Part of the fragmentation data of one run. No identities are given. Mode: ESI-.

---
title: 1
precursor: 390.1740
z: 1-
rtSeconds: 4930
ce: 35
peaks:
- [300.217, 100]
- [328.314, 2]
- [371.298, 5]
- [372.341, 4]

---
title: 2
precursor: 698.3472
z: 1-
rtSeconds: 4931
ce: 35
peaks:
- [209.971, 5]
- [254.065, 51]
- [272.162, 100]
- [280.973, 4]
- [425.361, 13]
- [482.461, 5]
- [508.350, 4]
- [569.317, 23]
- [629.911, 6]
- [636.670, 4]
- [640.565, 4]
- [652.383, 9]
- [654.274, 6]
- [654.894, 4]
- [662.630, 4]
- [679.497, 8]
- [680.425, 39]
- [681.706, 4]

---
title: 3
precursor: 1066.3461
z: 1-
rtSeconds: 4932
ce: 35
peaks:
- [753.283, 14]
- [905.979, 100]
- [919.751, 13]
- [939.954, 22]
- [968.724, 47]
- [1021.547, 49]
- [1038.042, 35]
- [1049.515, 16]

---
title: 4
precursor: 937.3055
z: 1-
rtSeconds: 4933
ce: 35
peaks:
- [799.315, 100]
- [800.341, 3]

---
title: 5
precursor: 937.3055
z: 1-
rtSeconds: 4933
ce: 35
peaks:
- [799.321, 17]
- [800.321, 100]
- [801.296, 26]

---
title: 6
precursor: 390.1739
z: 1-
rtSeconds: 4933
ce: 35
peaks:
- [300.294, 100]
- [371.288, 6]
- [372.378, 7]
- [373.326, 2]

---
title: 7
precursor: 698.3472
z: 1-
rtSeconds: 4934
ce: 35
peaks:
- [210.233, 7]
- [254.091, 89]
- [272.112, 100]
- [425.432, 20]
- [466.396, 5]
- [480.567, 7]
- [551.125, 10]
- [569.482, 69]
- [614.528, 6]
- [616.667, 6]
- [618.322, 5]
- [629.271, 8]
- [638.514, 6]
- [652.053, 11]
- [654.482, 18]
- [655.830, 7]
- [680.346, 83]
- [683.620, 10]

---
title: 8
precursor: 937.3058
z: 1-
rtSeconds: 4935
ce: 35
peaks:
- [488.347, 2]
- [608.245, 3]
- [799.448, 22]
- [800.337, 100]
- [801.286, 94]

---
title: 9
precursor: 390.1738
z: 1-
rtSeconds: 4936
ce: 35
peaks:
- [272.150, 2]
- [300.234, 100]
- [328.302, 2]
- [371.312, 12]
- [372.321, 11]
- [373.377, 4]

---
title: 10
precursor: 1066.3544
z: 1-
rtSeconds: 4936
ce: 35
peaks:
- [529.983, 81]
- [626.239, 19]
- [759.548, 24]
- [809.906, 100]
- [816.948, 28]
- [828.297, 23]
- [859.481, 19]
- [898.815, 57]
- [906.293, 18]
- [908.832, 20]
- [928.349, 39]
- [953.082, 30]
- [1021.084, 51]
- [1022.312, 26]
- [1034.753, 43]
- [1038.066, 50]
- [1048.438, 63]
- [1051.276, 15]

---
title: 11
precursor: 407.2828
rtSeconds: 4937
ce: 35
peaks:
- [343.418, 6]
- [361.410, 2]
- [389.348, 100]

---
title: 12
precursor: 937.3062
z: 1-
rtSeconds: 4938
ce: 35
peaks:
- [506.216, 3]
- [607.303, 3]
- [608.239, 8]
- [609.260, 3]
- [625.272, 4]
- [626.369, 3]
- [799.317, 16]
- [800.345, 81]
- [801.321, 100]

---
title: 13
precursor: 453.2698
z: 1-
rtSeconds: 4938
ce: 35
peaks:
- [255.291, 31]
- [407.346, 100]
- [435.341, 5]

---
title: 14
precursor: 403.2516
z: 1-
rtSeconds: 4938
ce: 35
peaks:
- [149.127, 3]
- [177.035, 3]
- [263.149, 3]
- [271.047, 2]
- [275.325, 3]
- [277.189, 2]
- [323.372, 5]
- [339.337, 52]
- [343.369, 2]
- [349.389, 4]
- [357.172, 100]
- [359.247, 26]
- [371.167, 4]
- [375.187, 4]
- [375.931, 3]
- [385.310, 44]
- [387.400, 14]
- [388.995, 2]

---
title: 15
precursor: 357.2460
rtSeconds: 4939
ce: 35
peaks:
- [172.958, 2]
- [187.110, 2]
- [201.140, 2]
- [215.145, 3]
- [229.176, 5]
- [243.177, 4]
- [255.255, 3]
- [257.213, 3]
- [271.192, 4]
- [285.281, 4]
- [297.297, 4]
- [311.238, 3]
- [313.308, 5]
- [315.299, 3]
- [323.393, 15]
- [329.014, 2]
- [339.284, 100]
- [341.311, 14]

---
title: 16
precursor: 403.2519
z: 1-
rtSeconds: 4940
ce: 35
peaks:
- [151.145, 4]
- [183.224, 3]
- [217.085, 3]
- [273.146, 3]
- [319.111, 4]
- [331.307, 2]
- [339.332, 66]
- [343.207, 6]
- [347.129, 12]
- [353.388, 2]
- [357.170, 100]
- [359.192, 24]
- [367.264, 3]
- [369.151, 2]
- [371.289, 5]
- [375.983, 2]
- [385.324, 51]
- [387.477, 27]

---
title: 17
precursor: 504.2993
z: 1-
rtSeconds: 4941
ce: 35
peaks:
- [194.003, 10]
- [241.878, 12]
- [279.279, 100]
- [339.394, 9]
- [353.987, 5]
- [428.906, 5]
- [439.442, 12]
- [442.307, 6]
- [448.056, 9]
- [458.162, 51]
- [460.073, 22]
- [460.926, 6]
- [468.462, 5]
- [477.429, 5]
- [481.378, 7]
- [486.355, 11]
- [487.526, 7]
- [490.229, 5]

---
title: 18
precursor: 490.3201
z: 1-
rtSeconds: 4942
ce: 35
peaks:
- [235.051, 11]
- [261.212, 10]
- [361.260, 19]
- [371.212, 19]
- [401.289, 17]
- [402.107, 10]
- [411.259, 9]
- [418.173, 9]
- [420.116, 10]
- [430.461, 9]
- [444.259, 100]
- [445.150, 38]
- [445.984, 15]
- [454.389, 57]
- [460.129, 12]
- [472.261, 39]
- [473.499, 20]
- [475.389, 28]

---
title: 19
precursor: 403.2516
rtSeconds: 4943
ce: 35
peaks:
- [299.126, 3]
- [303.379, 6]
- [315.246, 4]
- [317.833, 5]
- [319.306, 4]
- [339.314, 100]
- [343.231, 4]
- [347.353, 5]
- [353.345, 4]
- [357.132, 89]
- [359.252, 27]
- [367.199, 4]
- [369.387, 3]
- [371.300, 17]
- [375.047, 3]
- [385.207, 46]
- [386.143, 7]
- [387.363, 21]

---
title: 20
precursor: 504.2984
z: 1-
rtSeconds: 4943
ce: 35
peaks:
- [279.340, 100]
- [281.344, 3]
- [339.316, 3]
- [413.992, 3]
- [416.320, 5]
- [436.147, 5]
- [439.495, 3]
- [443.272, 4]
- [449.407, 3]
- [458.074, 18]
- [458.939, 3]
- [460.050, 10]
- [460.785, 4]
- [471.937, 3]
- [480.722, 3]
- [485.508, 15]
- [486.310, 10]
- [489.290, 4]

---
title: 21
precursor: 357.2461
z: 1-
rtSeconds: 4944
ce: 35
peaks:
- [215.084, 4]
- [229.134, 3]
- [243.187, 5]
- [257.245, 4]
- [271.304, 4]
- [273.102, 2]
- [285.257, 5]
- [297.304, 3]
- [299.359, 4]
- [313.242, 5]
- [315.392, 2]
- [323.253, 15]
- [339.270, 100]
- [341.314, 11]

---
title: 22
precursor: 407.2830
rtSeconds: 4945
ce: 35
peaks:
- [343.228, 9]
- [361.175, 3]
- [389.416, 100]

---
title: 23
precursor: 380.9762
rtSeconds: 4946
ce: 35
peaks:
- [118.967, 38]
- [230.916, 37]
- [261.279, 16]
- [267.003, 19]
- [297.121, 24]
- [318.311, 16]
- [319.286, 33]
- [335.385, 34]
- [337.367, 43]
- [342.300, 50]
- [345.172, 17]
- [347.043, 38]
- [348.301, 16]
- [349.109, 32]
- [360.997, 22]
- [362.328, 100]
- [363.285, 74]
- [366.145, 17]

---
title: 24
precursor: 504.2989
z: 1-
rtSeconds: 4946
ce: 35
peaks:
- [175.030, 14]
- [242.047, 18]
- [261.029, 19]
- [383.129, 28]
- [390.082, 18]
- [428.077, 13]
- [431.117, 13]
- [436.090, 15]
- [441.740, 18]
- [446.891, 12]
- [458.092, 100]
- [469.442, 14]
- [477.324, 20]
- [478.483, 27]
- [485.308, 19]
- [486.274, 43]
- [488.767, 20]
- [501.224, 16]

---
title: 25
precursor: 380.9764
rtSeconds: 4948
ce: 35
peaks:
- [118.896, 80]
- [168.976, 49]
- [193.042, 19]
- [230.951, 27]
- [245.121, 15]
- [276.230, 15]
- [301.711, 21]
- [315.895, 14]
- [319.217, 20]
- [336.324, 47]
- [337.219, 63]
- [341.073, 16]
- [348.415, 42]
- [352.240, 16]
- [360.835, 40]
- [362.430, 47]
- [363.294, 100]
- [366.312, 19]

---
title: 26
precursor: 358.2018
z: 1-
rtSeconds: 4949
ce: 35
peaks:
- [231.279, 3]
- [233.262, 4]
- [270.149, 2]
- [286.315, 2]
- [314.253, 100]
- [323.367, 4]
- [339.311, 22]
- [340.378, 11]

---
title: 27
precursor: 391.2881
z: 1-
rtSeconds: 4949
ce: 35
peaks:
- [193.101, 2]
- [202.988, 3]
- [209.085, 4]
- [295.198, 2]
- [299.364, 4]
- [301.318, 54]
- [319.242, 4]
- [331.393, 2]
- [345.254, 100]
- [345.963, 3]
- [347.185, 23]
- [372.704, 17]
- [373.372, 74]
- [374.301, 2]
- [375.204, 3]
- [377.174, 3]

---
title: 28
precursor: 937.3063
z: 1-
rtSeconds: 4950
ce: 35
peaks:
- [293.242, 3]
- [367.178, 5]
- [461.479, 3]
- [487.170, 22]
- [505.318, 8]
- [607.143, 57]
- [623.677, 3]
- [624.315, 16]
- [625.403, 9]
- [629.640, 4]
- [781.412, 4]
- [799.390, 100]
- [817.211, 2]
- [867.494, 2]

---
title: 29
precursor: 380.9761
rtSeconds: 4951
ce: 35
peaks:
- [118.934, 50]
- [168.962, 48]
- [174.144, 22]
- [194.102, 17]
- [231.156, 78]
- [263.085, 21]
- [290.996, 17]
- [293.362, 24]
- [295.230, 28]
- [319.270, 18]
- [321.120, 47]
- [334.328, 42]
- [336.312, 48]
- [337.269, 44]
- [353.416, 18]
- [361.010, 38]
- [362.245, 68]
- [363.331, 100]

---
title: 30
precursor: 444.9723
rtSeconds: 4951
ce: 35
peaks:
- [381.046, 100]

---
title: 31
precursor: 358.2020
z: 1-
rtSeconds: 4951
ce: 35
peaks:
- [231.197, 3]
- [233.294, 5]
- [272.267, 5]
- [296.329, 2]
- [314.243, 100]
- [323.211, 4]
- [324.310, 2]
- [339.334, 21]
- [340.384, 14]
- [341.367, 3]

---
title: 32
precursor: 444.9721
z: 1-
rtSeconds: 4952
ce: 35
peaks:
- [316.259, 2]
- [381.054, 100]

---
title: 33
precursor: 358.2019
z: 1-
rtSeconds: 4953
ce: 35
peaks:
- [231.195, 3]
- [233.283, 3]
- [272.242, 7]
- [286.220, 2]
- [314.287, 100]
- [323.284, 3]
- [324.356, 2]
- [339.282, 20]
- [340.383, 11]
- [341.385, 3]

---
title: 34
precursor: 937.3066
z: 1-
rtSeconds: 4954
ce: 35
peaks:
- [293.161, 2]
- [367.163, 7]
- [461.327, 5]
- [487.243, 11]
- [505.360, 12]
- [607.306, 36]
- [624.334, 11]
- [625.332, 12]
- [629.528, 8]
- [630.639, 3]
- [761.258, 2]
- [773.339, 4]
- [799.407, 100]
- [816.041, 2]
- [867.826, 2]

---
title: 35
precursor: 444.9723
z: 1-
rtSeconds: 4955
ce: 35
peaks:
- [381.064, 100]

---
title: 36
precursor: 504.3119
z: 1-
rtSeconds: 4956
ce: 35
peaks:
- [279.285, 100]

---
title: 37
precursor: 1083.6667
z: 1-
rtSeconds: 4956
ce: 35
peaks:
- [475.350, 20]
- [563.450, 10]
- [564.602, 23]
- [605.361, 17]
- [795.481, 43]
- [826.530, 41]
- [889.663, 65]
- [919.669, 56]
- [954.504, 100]
- [998.179, 12]
- [1025.676, 14]
- [1039.327, 18]
- [1040.267, 30]
- [1055.485, 26]
- [1065.079, 31]

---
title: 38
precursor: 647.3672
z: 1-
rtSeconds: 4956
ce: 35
peaks:
- [279.325, 16]
- [504.317, 100]
- [563.166, 5]
- [603.377, 3]
- [610.977, 3]

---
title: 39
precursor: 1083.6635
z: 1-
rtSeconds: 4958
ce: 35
peaks:
- [536.343, 5]
- [564.400, 14]
- [701.160, 17]
- [774.395, 16]
- [919.216, 10]
- [1022.888, 25]
- [1047.291, 31]
- [1066.030, 100]

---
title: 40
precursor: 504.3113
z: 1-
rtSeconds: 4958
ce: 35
peaks:
- [279.279, 100]

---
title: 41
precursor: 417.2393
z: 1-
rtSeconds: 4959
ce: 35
peaks:
- [233.217, 3]
- [270.298, 3]
- [289.241, 5]
- [290.078, 3]
- [299.105, 3]
- [321.178, 3]
- [327.176, 7]
- [357.345, 11]
- [371.230, 100]
- [372.389, 4]
- [373.356, 30]
- [381.452, 7]
- [385.178, 7]
- [398.384, 7]
- [399.326, 57]
- [400.458, 6]
- [401.356, 3]
- [402.362, 7]

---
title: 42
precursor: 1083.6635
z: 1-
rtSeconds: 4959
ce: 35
peaks:
- [397.432, 10]
- [486.292, 12]
- [518.273, 14]
- [762.373, 50]
- [826.796, 60]
- [869.121, 16]
- [890.702, 25]
- [919.121, 33]
- [921.468, 9]
- [940.022, 36]
- [1010.491, 58]
- [1040.679, 25]
- [1066.645, 100]

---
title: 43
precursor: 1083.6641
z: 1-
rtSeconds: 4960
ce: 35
peaks:
- [505.045, 80]
- [665.404, 67]
- [696.972, 36]
- [750.645, 65]
- [771.555, 15]
- [807.475, 97]
- [945.441, 100]
- [1066.652, 19]

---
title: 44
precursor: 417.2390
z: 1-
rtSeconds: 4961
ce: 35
peaks:
- [345.170, 6]
- [357.124, 4]
- [371.255, 100]
- [373.254, 16]
- [384.372, 2]
- [385.369, 2]
- [390.339, 4]
- [399.167, 11]
- [400.823, 2]

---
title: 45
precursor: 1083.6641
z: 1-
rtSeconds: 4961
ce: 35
peaks:
- [496.408, 100]
- [527.379, 56]
- [564.492, 26]
- [565.264, 36]
- [725.439, 17]
- [824.896, 23]
- [826.507, 24]
- [827.343, 76]
- [946.219, 77]
- [952.562, 24]
- [988.503, 49]
- [999.912, 14]
- [1013.332, 33]

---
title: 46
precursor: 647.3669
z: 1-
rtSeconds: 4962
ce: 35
peaks:
- [279.337, 14]
- [504.432, 100]
- [601.179, 2]

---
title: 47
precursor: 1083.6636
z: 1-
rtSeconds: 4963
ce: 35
peaks:
- [379.145, 84]
- [505.809, 62]
- [751.614, 78]
- [752.615, 100]
- [808.216, 41]
- [966.211, 86]
- [996.857, 51]
- [1054.372, 72]

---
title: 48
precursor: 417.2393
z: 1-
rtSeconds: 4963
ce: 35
peaks:
- [152.824, 2]
- [173.161, 4]
- [275.260, 2]
- [290.347, 4]
- [297.315, 3]
- [325.098, 3]
- [371.342, 100]
- [373.415, 11]
- [385.390, 7]
- [389.293, 3]
- [399.291, 21]
- [400.201, 2]

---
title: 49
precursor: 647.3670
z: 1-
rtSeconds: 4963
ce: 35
peaks:
- [504.390, 100]

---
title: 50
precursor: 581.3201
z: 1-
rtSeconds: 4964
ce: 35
peaks:
- [369.411, 4]
- [433.486, 5]
- [504.372, 100]
- [505.471, 4]
- [519.423, 2]
- [520.641, 4]
- [537.216, 5]
- [551.689, 5]
- [563.426, 4]

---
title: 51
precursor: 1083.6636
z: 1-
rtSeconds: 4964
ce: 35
peaks:
- [452.214, 21]
- [757.363, 54]
- [809.486, 25]
- [827.462, 34]
- [859.736, 63]
- [889.605, 67]
- [893.671, 26]
- [921.419, 32]
- [947.040, 70]
- [947.801, 100]
- [963.246, 51]
- [981.955, 21]
- [1003.146, 30]
- [1012.792, 28]
- [1053.750, 58]

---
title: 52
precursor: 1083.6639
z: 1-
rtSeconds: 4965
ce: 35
peaks:
- [496.222, 7]
- [741.478, 10]
- [757.526, 8]
- [826.585, 12]
- [827.321, 6]
- [883.673, 31]
- [921.462, 7]
- [928.859, 90]
- [937.624, 60]
- [953.119, 49]
- [964.384, 5]
- [999.457, 30]
- [1015.976, 14]
- [1025.263, 100]
- [1041.339, 50]

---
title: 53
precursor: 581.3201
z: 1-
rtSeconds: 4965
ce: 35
peaks:
- [267.207, 3]
- [279.220, 8]
- [308.991, 4]
- [357.261, 4]
- [393.147, 17]
- [411.371, 9]
- [452.113, 3]
- [504.375, 100]
- [526.246, 4]
- [530.059, 4]
- [535.376, 8]
- [536.043, 5]
- [549.185, 3]
- [553.459, 5]
- [560.984, 4]
- [562.408, 3]
- [563.619, 4]
- [564.623, 9]

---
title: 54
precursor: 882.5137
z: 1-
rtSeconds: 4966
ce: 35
peaks:
- [504.354, 18]
- [557.422, 12]
- [592.364, 25]
- [709.654, 7]
- [758.534, 45]
- [797.552, 7]
- [801.248, 15]
- [804.284, 100]
- [808.625, 11]
- [812.861, 56]

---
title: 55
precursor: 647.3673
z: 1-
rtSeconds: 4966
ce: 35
peaks:
- [279.255, 15]
- [280.185, 16]
- [504.341, 75]
- [505.466, 100]
- [564.284, 20]
- [602.058, 5]

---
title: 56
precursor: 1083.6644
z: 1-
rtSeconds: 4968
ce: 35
peaks:
- [487.105, 19]
- [505.276, 21]
- [538.254, 24]
- [623.508, 12]
- [626.504, 4]
- [712.610, 7]
- [755.872, 100]
- [758.399, 17]
- [826.145, 41]
- [867.681, 29]
- [969.300, 28]
- [1025.248, 87]
- [1067.373, 11]

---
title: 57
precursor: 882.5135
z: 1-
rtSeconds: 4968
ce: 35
peaks:
- [357.186, 26]
- [504.334, 21]
- [507.458, 22]
- [554.444, 34]
- [641.969, 22]
- [698.516, 16]
- [736.604, 19]
- [751.845, 35]
- [766.838, 21]
- [777.241, 32]
- [786.521, 34]
- [809.584, 31]
- [821.476, 34]
- [837.545, 49]
- [838.639, 17]
- [848.328, 38]
- [860.299, 100]
- [866.104, 30]

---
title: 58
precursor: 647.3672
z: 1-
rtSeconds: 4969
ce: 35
peaks:
- [242.246, 2]
- [244.157, 3]
- [279.304, 12]
- [504.322, 100]
- [505.302, 98]
- [564.219, 34]

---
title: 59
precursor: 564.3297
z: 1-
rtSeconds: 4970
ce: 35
peaks:
- [279.323, 2]
- [504.349, 100]

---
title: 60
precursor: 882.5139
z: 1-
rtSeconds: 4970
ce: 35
peaks:
- [300.795, 29]
- [396.161, 22]
- [460.122, 7]
- [499.371, 26]
- [506.306, 14]
- [534.198, 18]
- [551.560, 33]
- [559.689, 58]
- [571.236, 16]
- [583.517, 40]
- [594.191, 100]
- [617.561, 16]
- [621.881, 47]
- [622.555, 100]
- [624.200, 29]
- [810.747, 15]
- [836.724, 45]

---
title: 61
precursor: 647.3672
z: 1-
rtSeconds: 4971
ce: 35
peaks:
- [279.267, 18]
- [280.272, 6]
- [504.333, 100]
- [505.388, 100]
- [564.375, 36]
- [598.451, 2]
- [602.241, 4]

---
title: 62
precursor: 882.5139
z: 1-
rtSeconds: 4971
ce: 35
peaks:
- [315.177, 22]
- [465.366, 29]
- [506.280, 10]
- [525.003, 16]
- [574.592, 22]
- [623.802, 34]
- [645.421, 7]
- [701.313, 23]
- [721.944, 7]
- [732.670, 33]
- [747.331, 20]
- [802.031, 100]
- [811.747, 33]
- [837.527, 13]
- [839.416, 22]
- [853.873, 14]
- [861.074, 60]
- [864.559, 34]

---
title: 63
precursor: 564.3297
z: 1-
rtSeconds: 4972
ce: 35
peaks:
- [504.345, 100]

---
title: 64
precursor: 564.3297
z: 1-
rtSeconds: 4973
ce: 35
peaks:
- [280.258, 2]
- [504.365, 36]
- [505.369, 100]

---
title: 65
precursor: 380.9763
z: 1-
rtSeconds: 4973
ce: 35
peaks:
- [119.006, 71]
- [168.902, 100]
- [169.877, 7]
- [180.846, 8]
- [231.022, 84]
- [239.048, 5]
- [280.914, 14]
- [287.229, 5]
- [298.988, 7]
- [311.914, 5]
- [313.230, 12]
- [336.399, 5]
- [338.186, 3]
- [341.106, 6]
- [360.947, 5]
- [362.327, 19]
- [363.115, 5]
- [364.231, 3]

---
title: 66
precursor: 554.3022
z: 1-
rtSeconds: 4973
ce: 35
peaks:
- [504.418, 100]
- [510.427, 7]
- [535.937, 4]
- [539.157, 3]

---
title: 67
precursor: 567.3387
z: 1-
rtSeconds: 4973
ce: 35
peaks:
- [505.336, 26]
- [506.389, 43]
- [507.351, 100]
- [523.444, 4]

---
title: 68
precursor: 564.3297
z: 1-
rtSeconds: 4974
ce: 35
peaks:
- [279.275, 2]
- [504.321, 100]

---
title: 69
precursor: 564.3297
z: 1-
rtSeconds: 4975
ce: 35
peaks:
- [504.358, 41]
- [505.372, 100]

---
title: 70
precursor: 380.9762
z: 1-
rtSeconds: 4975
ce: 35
peaks:
- [118.886, 100]
- [169.023, 89]
- [230.988, 40]
- [235.228, 8]
- [253.197, 4]
- [260.116, 3]
- [263.240, 6]
- [273.320, 4]
- [280.884, 6]
- [312.036, 3]
- [323.728, 4]
- [331.128, 8]
- [332.191, 5]
- [335.044, 3]
- [337.192, 10]
- [339.212, 7]
- [353.380, 19]
- [363.352, 21]

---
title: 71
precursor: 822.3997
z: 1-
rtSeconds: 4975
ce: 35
peaks:
- [254.017, 7]
- [272.109, 6]
- [288.077, 7]
- [306.204, 100]
- [407.294, 7]
- [482.456, 10]
- [489.873, 6]
- [557.460, 8]
- [563.778, 9]
- [571.672, 12]
- [669.368, 8]
- [726.846, 9]
- [744.387, 11]
- [776.432, 13]
- [778.120, 11]
- [787.621, 6]
- [803.656, 19]
- [804.601, 23]

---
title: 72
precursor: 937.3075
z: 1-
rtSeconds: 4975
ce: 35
peaks:
- [313.243, 13]
- [373.378, 2]
- [433.274, 3]
- [475.159, 5]
- [487.539, 3]
- [488.339, 2]
- [503.212, 62]
- [503.946, 2]
- [505.166, 6]
- [581.411, 2]
- [625.212, 62]
- [653.225, 4]
- [745.294, 8]
- [773.370, 9]
- [799.370, 13]
- [817.180, 100]

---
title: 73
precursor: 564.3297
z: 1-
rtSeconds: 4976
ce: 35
peaks:
- [280.369, 2]
- [504.417, 60]
- [505.404, 100]

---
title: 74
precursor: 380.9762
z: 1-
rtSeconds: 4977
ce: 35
peaks:
- [118.990, 100]
- [131.123, 4]
- [140.990, 6]
- [168.979, 95]
- [180.926, 14]
- [231.008, 45]
- [294.094, 4]
- [295.059, 4]
- [300.238, 8]
- [308.335, 3]
- [321.132, 5]
- [331.132, 6]
- [336.382, 5]
- [337.345, 7]
- [340.797, 8]
- [344.096, 4]
- [362.226, 6]
- [363.413, 18]

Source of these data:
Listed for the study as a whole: Petroselinum crispum, blank sample
Mass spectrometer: LTQ-FT (Thermo Fisher Scientific)
Sample: organism: Petroselinum crispum; treatment: cultivation shelf grown; tissue: root; cultivar: Paramount
Dataset: LC-MS analysis of parsley
Repository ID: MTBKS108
